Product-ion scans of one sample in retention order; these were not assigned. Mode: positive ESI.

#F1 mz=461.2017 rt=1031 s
strong (>30%): 283.1205
medium (5-30%): 377.1230 312.1591 311.1552 299.1147 285.1328 284.1234 255.1210 254.0826 166.0991
weak (<5%): 313.1650 310.1462 297.1258 293.1046 282.1150 268.1282 256.1321 244.9970 241.0845 222.0638 145.0426 129.0433

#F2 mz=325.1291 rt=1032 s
strong (>30%): 220.9089 202.9115 186.9094 174.9127 160.9883 154.8700 136.9310 124.9669
medium (5-30%): 304.1562 253.0935 208.0376 192.9286 191.0858 179.0012 161.8886 156.9856 150.9169 140.9923 138.9660 137.1010 116.0456 111.0628

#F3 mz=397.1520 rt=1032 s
strong (>30%): 325.1192 302.8584 274.7595 262.8788 262.8414 175.1126 161.0584 150.9920 139.0408 132.0487 103.0577
medium (5-30%): 280.8591 265.1038 244.8794 236.9714 214.9236 213.9923 206.8991 185.9736 182.9561 135.9729 135.1156

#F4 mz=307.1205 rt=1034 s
strong (>30%): 217.0528 202.0262 161.0581
medium (5-30%): 218.0533 214.0579 203.0261 202.9092 199.0363 190.0613 189.0568 174.0329 173.0683 162.0572 160.0525 159.0464 146.0376 133.0676 128.9418 119.0398 118.0432 115.0537 103.0545

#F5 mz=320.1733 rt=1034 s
strong (>30%): 202.9082 140.9567 115.0886 112.9660 103.0530 100.0480
medium (5-30%): 237.7320 220.9243 217.0511 205.0534 202.9762 200.8887 198.9319 195.0277 184.9016 146.9305 144.9370 140.9108 134.9029 123.0817 120.9485 109.1071

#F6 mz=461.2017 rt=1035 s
strong (>30%): 284.1258 283.1224
medium (5-30%): 377.1263 337.1563 331.0794 313.1605 312.1585 311.1514 300.1250 299.1196 296.1294 278.1271 259.1115 256.0977 255.1288 254.0850 227.0973 178.9578 166.0986 140.9123 132.0380 123.0948

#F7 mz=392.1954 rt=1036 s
strong (>30%): 282.8768 272.9015 243.8931 136.0588 100.0500
medium (5-30%): 313.1594 312.7184 306.9598 306.9220 290.8764 268.1008 242.8766 228.8839 217.1100 195.0866 184.0701 182.9767 164.8811 154.0810 153.0893 152.9159 107.1321

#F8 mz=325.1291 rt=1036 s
strong (>30%): 220.9189 202.9065
medium (5-30%): 305.8877 244.8805 237.9826 234.8360 207.1101 204.8519 184.9081 180.9291 175.9489 175.8936 170.8786 163.0307 162.9326 154.9706 144.9295 128.8735 127.8733 119.0360 109.0999 100.9290

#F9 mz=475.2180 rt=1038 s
strong (>30%): 283.1234 100.1003
medium (5-30%): 340.8290 329.1526 327.1367 313.1595 312.1478 311.1536 299.1127 295.3365 287.1370 284.1274 267.0782 266.0864 257.1489 256.1421 255.1175 213.0578 197.0784 192.1809 184.0634 101.1054

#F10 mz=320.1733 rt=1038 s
strong (>30%): 220.9216 202.9156 184.9032 157.9556 101.0491 100.0486
medium (5-30%): 303.0441 274.2231 226.8896 221.0410 203.9051 198.9305 190.0298 186.9193 176.9306 164.9453 158.9622 154.9557 133.0216 128.9477 125.0625 102.9463

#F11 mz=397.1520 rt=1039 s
strong (>30%): 322.8681 280.8872 274.8514 262.8830 240.8654 224.8900 220.9225 215.8648 203.8725 202.9125 197.1003 184.0081 182.9649 178.0702 160.9059
medium (5-30%): 302.0313 244.8818 244.1346 232.1071 216.9439 206.9059 191.0114

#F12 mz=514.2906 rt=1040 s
strong (>30%): 376.9607 329.0817 286.8590 204.1055 100.0505
medium (5-30%): 494.7372 483.6648 453.3804 400.7751 396.8183 394.7990 388.8099 384.9992 346.8477 340.8378 318.8257 285.2098 221.1123 190.2308 181.0831 171.9403 133.0176

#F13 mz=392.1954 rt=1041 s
strong (>30%): 100.0492
medium (5-30%): 298.8806 292.8499 258.8639 244.9869 230.9107 228.8788 215.8695 212.9193 210.9014 164.0046 157.9661 150.0557 149.0719 136.9280 136.0644 133.0630
weak (<5%): 301.0551 266.8320 231.1018 228.9401 204.9208

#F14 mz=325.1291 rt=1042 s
strong (>30%): 220.9164 202.9085 138.9126
medium (5-30%): 230.9618 226.9181 220.8759 204.9294 191.8902 172.8604 167.9519 148.9258 146.9333 140.9541 140.9143 136.9070 133.9830 129.0687 120.9537 119.0565 108.9572 102.9973
weak (<5%): 186.0242

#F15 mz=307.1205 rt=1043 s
strong (>30%): 217.0537 202.0274 189.0579 161.0621 133.0647
medium (5-30%): 218.0598 203.0352 202.9064 199.0382 176.1100 174.0338 162.0630 157.0285 156.9350 152.0469 147.0370 146.9282 146.0354 134.0723 133.9959 121.0358 118.0414

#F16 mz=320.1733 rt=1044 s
strong (>30%): 220.9196 210.9666 202.9070 187.0707 152.0428 143.0420 142.0674 133.0084 101.9487 100.0488
medium (5-30%): 239.8772 226.9337 184.9088 183.0799 182.9042 176.8628 128.9630 125.0625 124.9663 117.0720 108.9874 106.9903

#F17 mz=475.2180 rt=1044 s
strong (>30%): 312.1592 283.1222 100.0982
medium (5-30%): 382.2334 339.2527 328.9842 324.9891 316.8637 303.8669 290.8640 285.1269 284.1303 280.8514 275.8393 256.0969 229.0208 224.0803 221.0252 206.8830 178.9392 176.0920 116.9975

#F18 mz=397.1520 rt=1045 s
strong (>30%): 280.8844 201.8848 174.1613 164.9478 137.0112 111.0316
medium (5-30%): 342.8608 325.1395 278.8625 261.2755 222.0630 214.8543 213.1152 211.9488 197.0744 175.9284 175.0780 161.0993 158.9703 136.0750 108.9742 107.0880

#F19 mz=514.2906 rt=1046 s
strong (>30%): 376.1247 361.3351 288.8701 265.1399 151.0089 108.0474
medium (5-30%): 399.8334 388.8770 383.7931 376.8735 360.8160 337.3194 333.8701 330.8974 321.2379 319.8792 306.8334 295.1353 246.9766 185.9750 180.8913 157.0290

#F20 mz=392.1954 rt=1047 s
strong (>30%): 280.9076 271.1572 186.9019 185.0902 177.0869 156.9592 139.0293 136.0629 109.0427 100.0515
medium (5-30%): 290.8955 279.8626 276.9200 245.1370 242.8958 229.9008 217.8568 199.0691 153.9271 152.9808 119.0316 101.9492

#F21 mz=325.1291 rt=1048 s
strong (>30%): 202.9103 184.8961 152.8715 139.9111
medium (5-30%): 283.1682 248.9876 244.8937 220.9274 209.8700 206.8844 180.9299 172.8602 171.8688 166.9581 159.9536 158.9652 149.0074 144.8832 140.9290 134.9584 132.9704 121.9909

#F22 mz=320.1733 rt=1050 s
strong (>30%): 202.9112 175.0334 170.8968 158.9555 153.9740 128.9419 100.0480
medium (5-30%): 244.9087 200.9163 190.0269 184.9117 176.9157 172.9309 170.8589 150.9243 144.0793 142.9608 141.9151 140.9640 132.9250 123.0536 109.1070

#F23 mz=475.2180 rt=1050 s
strong (>30%): 312.9365 311.1505 300.1223 284.1052 283.1242 277.0760 254.0742 240.0979 237.9432 209.8303 111.0834
medium (5-30%): 448.8604 362.8370 354.9072 302.8548 290.8709 282.1078 210.9243 187.1236 122.0215 100.8716 100.0958

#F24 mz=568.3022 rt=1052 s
strong (>30%): 464.9412 390.8502 368.8175 355.7848 341.1845 314.9735 312.8701 277.8922 185.0730 184.0684 171.0576 100.0486
medium (5-30%): 555.2653 432.8412 408.2774 390.0780 292.8656 277.1349 238.8054 188.1004 179.9159 146.9930

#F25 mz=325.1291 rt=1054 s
strong (>30%): 248.8775 202.9134
medium (5-30%): 313.2680 262.8817 246.8826 244.8682 242.9100 214.8750 207.9321 204.8475 204.0938 196.9699 193.8833 184.8967 180.0846 162.8788 159.0692 146.9324 143.0562 135.0801 126.9517 115.0544

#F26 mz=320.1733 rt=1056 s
strong (>30%): 266.9342 217.0561 215.0084 202.9145 197.9424 184.9181 180.9264 169.9665 163.8418 154.9171 152.9128 138.9088 122.9397 120.9479 117.0313 112.9690 100.0482
medium (5-30%): 251.0927 226.0321 214.8657 201.9332 128.0651

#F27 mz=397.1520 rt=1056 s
strong (>30%): 247.8683 240.8602 165.8787 151.9728 109.9886
medium (5-30%): 343.0918 340.1064 325.1296 324.9927 244.9249 232.9743 226.9868 214.8626 202.7590 192.9587 177.1308 168.0853 149.0197 148.0735 148.0100 125.0176 115.1257

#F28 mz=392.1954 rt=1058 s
strong (>30%): 100.0502
medium (5-30%): 311.9106 284.8878 274.8431 273.8409 262.8844 256.9165 242.8870 237.8831 235.1553 217.1105 214.9314 207.0414 204.0644 198.0217 179.0427 159.0062 156.9787 145.0163 128.9433 107.0841 105.0687

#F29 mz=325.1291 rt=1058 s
strong (>30%): 248.9085 220.9234 202.9114 176.8909 165.0206 136.9301 124.9378 109.9577
medium (5-30%): 264.8781 187.1404 184.8964 175.1463 172.8720 162.9258 160.1950 155.8741 145.0006 134.9595 131.0774 131.0442 128.0106 127.8637

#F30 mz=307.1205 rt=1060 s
strong (>30%): 217.0509 202.0268 161.0607 146.0350 133.0666
medium (5-30%): 229.0508 218.0527 214.0623 203.0334 202.9086 189.0570 175.0414 174.0314 167.0799 162.0622 157.0291 151.9044 147.0352 135.0104 133.9980 118.0411 105.0708

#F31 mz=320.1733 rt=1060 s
strong (>30%): 100.0468
medium (5-30%): 258.0091 249.7836 226.8723 220.9273 217.0509 202.9082 200.9129 198.9325 186.9082 182.9243 172.9597 160.9286 159.9017 151.9857 140.9616 130.9542 128.9446 118.0559 113.0605 102.9387 100.0977

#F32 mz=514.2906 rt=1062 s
strong (>30%): 350.7922 318.0977 215.1317 192.1373 183.0554 133.0896
medium (5-30%): 505.9871 497.3967 494.5348 424.9412 405.9154 373.7218 360.8622 340.9828 340.2782 339.8194 338.8300 271.9046 268.0103 264.1993 251.9241 194.1295

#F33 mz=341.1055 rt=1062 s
strong (>30%): 220.9236 202.9084 184.8919 180.9031 150.0707
medium (5-30%): 320.8658 304.8532 262.8781 250.9813 222.9297 217.0499 215.0614 206.9341 196.9643 194.8784 181.9198 180.0143 172.9543 156.8957 144.9269 108.0185 100.0488

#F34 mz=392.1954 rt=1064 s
strong (>30%): 262.1499 258.0081 198.9416 184.9877 166.9517 144.9388 136.0640 120.0777 105.0705 100.0487
medium (5-30%): 378.7279 354.8022 269.9597 260.1376 253.8364 248.8970 213.9313 198.8948 179.8711 175.1256 172.9403 156.8909

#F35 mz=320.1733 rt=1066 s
strong (>30%): 202.9091 140.9636 100.0480
medium (5-30%): 243.8877 236.0903 220.9190 216.9278 201.8064 188.9073 184.8930 180.9185 176.8678 172.9325 170.9107 152.9018 146.9337 144.9463 144.9162 128.9491 125.0606 112.9728 109.1167

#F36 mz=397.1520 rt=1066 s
strong (>30%): 279.1788 258.9042 220.8856 218.9532 214.0634 210.9238 203.0711 200.8731
medium (5-30%): 325.1289 267.2398 261.9112 223.0867 219.2489 214.8531 202.9194 188.9067 183.9442 167.0636 166.9780 153.0644 147.0485 115.0733

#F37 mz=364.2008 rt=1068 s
strong (>30%): 279.9191 264.1471 258.8737 248.8779 247.0613 234.9373 232.9173 212.8727 202.9081 188.9250 184.8859 176.0111 156.9485
medium (5-30%): 348.1350 248.0508 226.9320 216.8592 215.8707 186.9396 180.9228 134.8898 100.0517

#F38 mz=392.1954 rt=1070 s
strong (>30%): 243.9896 178.9501 143.0229 130.9571 125.0633 109.0322 108.0493 100.0494
medium (5-30%): 260.9197 256.8932 250.9081 240.9875 240.9288 220.9197 211.1053 197.9276 192.9009 157.0112 135.0793 117.0675 113.1136 110.9797

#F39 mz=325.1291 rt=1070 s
strong (>30%): 220.9235 202.9118 177.9177
medium (5-30%): 320.9298 297.0004 262.8756 200.9273 192.8804 188.9430 180.9034 176.9641 175.8885 162.9798 155.8938 155.0038 145.0072 139.9103 138.9583 111.0789 108.9562 106.9397 100.9665

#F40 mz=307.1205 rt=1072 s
strong (>30%): 217.0479 202.0242 161.0608 146.0372
medium (5-30%): 229.0544 219.0585 218.0516 210.8773 203.0329 189.0553 187.0643 186.0613 175.0327 174.0295 162.0632 160.0532 134.0012 133.0671 119.0469 118.0425 105.0717 103.0535

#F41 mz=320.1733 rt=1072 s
strong (>30%): 216.0413 172.9457 157.9632 112.9646 105.0675 101.0457 100.0486
medium (5-30%): 240.9035 223.9279 220.9204 196.9559 184.9074 182.9052 177.0146 176.1059 166.0754 159.0272 154.9643 140.9192 136.9215 130.9774 110.9747

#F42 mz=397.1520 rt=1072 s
strong (>30%): 320.8495 280.8896 270.8170 250.0619 232.8866 226.8902 220.9207 217.8834 167.0394 161.9075 150.9786 124.9333
medium (5-30%): 302.8506 246.1197 234.9356 215.1256 214.8629 188.9019 152.9748 136.0560 126.0312 107.0904

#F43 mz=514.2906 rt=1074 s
strong (>30%): 365.8045 215.1275 142.9225
medium (5-30%): 509.2975 486.2785 474.6724 417.2225 410.7963 376.8325 373.0464 370.8372 303.2248 302.0756 287.8939 273.9167 249.2131 244.8136 217.0508 197.1233 158.8879 125.8532 117.0595

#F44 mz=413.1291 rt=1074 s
strong (>30%): 379.0237 280.8988 276.8884 267.0805 211.0570 202.9493 175.8877 144.0576 111.1130
medium (5-30%): 340.9028 311.6795 282.9008 282.2040 273.2676 260.9677 253.1429 240.8988 238.7528 224.8841 215.8778 198.0789 195.0927

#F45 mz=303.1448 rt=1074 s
strong (>30%): 217.0471 202.0248 187.0367 185.9888 161.0587 146.0406 140.9695 133.9969 133.0689 103.0550
medium (5-30%): 271.8246 253.8614 229.0487 216.0428 208.8077 198.9272 189.0593 174.0284 160.9266 129.9869 128.0620 125.0586

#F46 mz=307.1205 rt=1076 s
strong (>30%): 217.0517 202.0259 161.0603 146.0388
medium (5-30%): 256.0699 219.0541 218.0484 214.0305 203.0280 202.9075 189.0590 174.0315 171.0365 164.9103 162.0640 147.0367 146.9353 133.0635 128.9448 118.0420 105.0676 103.0520

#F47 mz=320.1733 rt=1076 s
strong (>30%): 243.9227 234.9369 229.0657 202.9119 198.9329 176.9606 160.9079 153.0082 152.8714 141.9627 127.0232 120.9576
medium (5-30%): 215.0319 194.8689 165.0700 144.9135 142.9548 140.9566 133.0016 127.0560 122.9493 117.0573

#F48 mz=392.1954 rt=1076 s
strong (>30%): 218.9246 150.0466 136.0592 129.9491 108.0400 100.0512
medium (5-30%): 301.0117 285.7899 272.8690 262.8886 242.8847 234.9757 232.0911 231.0505 224.9473 199.9424 189.9866 186.9946 184.9159 155.8895 140.9185 112.0274

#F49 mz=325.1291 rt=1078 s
strong (>30%): 202.9086 184.8925
medium (5-30%): 323.1606 264.8881 220.9193 214.8688 208.9336 201.0934 200.9398 198.8947 188.9210 186.9268 169.8814 162.9814 162.9074 149.0940 147.0810 139.9730 120.9535 117.0745 108.0559 106.0159

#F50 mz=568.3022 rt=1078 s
strong (>30%): 527.2409 332.0396 269.7762 252.1434 237.8853 146.0609 140.0794 102.0512
medium (5-30%): 448.2377 443.4161 438.2359 429.9468 404.8048 342.8282 339.8897 287.9054 241.0252 195.9231 181.0516 112.0755 101.0426 100.0449

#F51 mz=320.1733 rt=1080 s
strong (>30%): 305.8639 230.0572 224.8778 220.9231 202.9073 196.9646 184.8945 144.9165 140.9578 133.9678 133.9301 130.9576 129.0481 103.0326 103.0103 100.0444
medium (5-30%): 258.0401 228.8766 214.0609 188.9232 140.9234 110.9599

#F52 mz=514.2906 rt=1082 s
strong (>30%): 325.8818 304.3348 129.1003 117.0649 100.0458
medium (5-30%): 437.7598 398.8802 377.8394 375.8285 364.0710 352.9008 328.8735 308.9439 242.0830 238.1160 213.9751 179.1009 173.0659 151.0853 136.0597 118.0425 100.0916

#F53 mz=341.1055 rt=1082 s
strong (>30%): 243.1724 238.9138 220.9178 202.9090 183.8980 158.8788 140.9216 125.0300 118.9208
medium (5-30%): 332.8801 321.1974 264.8818 249.9883 232.9446 222.9095 207.0271 202.0506 170.0208 153.0199 129.0753 121.9895 113.0454

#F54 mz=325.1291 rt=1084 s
strong (>30%): 268.8525 262.8833 220.9207 202.9106 184.8884 125.8810 123.0769 117.0691 108.9620
medium (5-30%): 207.8978 187.8971 177.0546 172.8625 162.2133 147.0712 147.0427 128.9736 128.9453 128.8723 127.8746 117.0009 116.9694

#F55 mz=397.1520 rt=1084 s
strong (>30%): 373.9566 267.9571 220.9193 218.8833 214.9242 202.9718 196.1334 192.8942 178.0809 172.9351 171.9821 155.0236 137.0189 125.0228 121.0729 119.0840
medium (5-30%): 376.1599 270.8430 216.9133 202.9023 188.1219 151.9997

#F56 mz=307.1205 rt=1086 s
strong (>30%): 217.0511 189.0560 161.0591 133.0622 118.0424
medium (5-30%): 218.0586 203.0326 202.9144 202.0254 200.9306 190.0609 174.0346 162.1315 162.0591 146.0365 145.0680 140.9588 133.9980 119.0467 106.0011 105.0713 103.0553

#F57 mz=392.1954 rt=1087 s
strong (>30%): 232.8731 201.0955 151.0564 136.0664 103.9535 100.0476
medium (5-30%): 340.8424 324.1695 298.9205 274.8517 260.8995 249.8748 231.0644 230.8900 218.8539 210.9311 202.9854 183.0774 182.9631 178.8996 150.9628 108.0451

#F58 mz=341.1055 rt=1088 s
strong (>30%): 261.9323 208.8746 202.9091 178.9945 148.9922
medium (5-30%): 316.8778 280.8955 269.0455 246.9119 234.9259 213.0388 211.0489 204.9521 204.9206 199.1473 196.9519 195.9418 193.0729 191.0353 188.9154 184.9010 117.0841

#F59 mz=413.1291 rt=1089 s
strong (>30%): 281.8937 244.0842 238.8946 220.9258 218.0285 217.0879 199.0760 173.9205 147.0842 143.0785 136.0608 131.0679 111.0426 108.0451
medium (5-30%): 321.8339 259.8371 258.8764 229.0628 208.9237 206.8338 178.8814 135.0819

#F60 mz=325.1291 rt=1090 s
strong (>30%): 220.9138 215.0608 202.9073 184.8977 177.0000 166.8622 140.9068 138.9434 114.9875
medium (5-30%): 308.8549 263.9367 248.9087 234.9311 203.9107 188.9261 183.0830 180.9403 179.2090 168.8996 156.9541 145.1158 115.0158

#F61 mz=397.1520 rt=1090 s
strong (>30%): 316.9131 168.9977 142.0455 140.0625 124.9550
medium (5-30%): 325.1144 300.1033 296.8809 291.9104 291.8717 267.9543 262.8546 260.8969 258.0235 248.9853 235.8734 218.0554 202.9267 184.9186 168.9610 166.9660 124.9963

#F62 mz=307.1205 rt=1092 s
strong (>30%): 217.0517 202.0251 189.0541 161.0606 146.0371 133.0683 118.0422 103.0538
medium (5-30%): 219.0651 218.0551 203.0283 202.9014 176.9268 174.0330 162.0609 147.0373 142.9405 133.9978 119.0447 105.0685 102.0464 100.9672

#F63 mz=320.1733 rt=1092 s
strong (>30%): 218.0406 196.9361 194.9680 186.9124 161.8895 158.9478 151.8978 149.0578 149.0249 130.9559 128.9487 125.0594 116.9980 101.0479 100.9650 100.0482
medium (5-30%): 242.8931 202.9021 188.8483 184.9081 142.9191 116.9708

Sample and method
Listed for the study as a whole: Human, Rat, Mouse, Monkey
Acquired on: 6530 QTOF/MS
Run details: material: liver microsomes; time: 4 h
Title: sildenafil citrate in vitro metabolism data at human, rat, mouse, monkey, dog microsome
Keywords: sildenafil, liver microsome, metabolite, metabolism
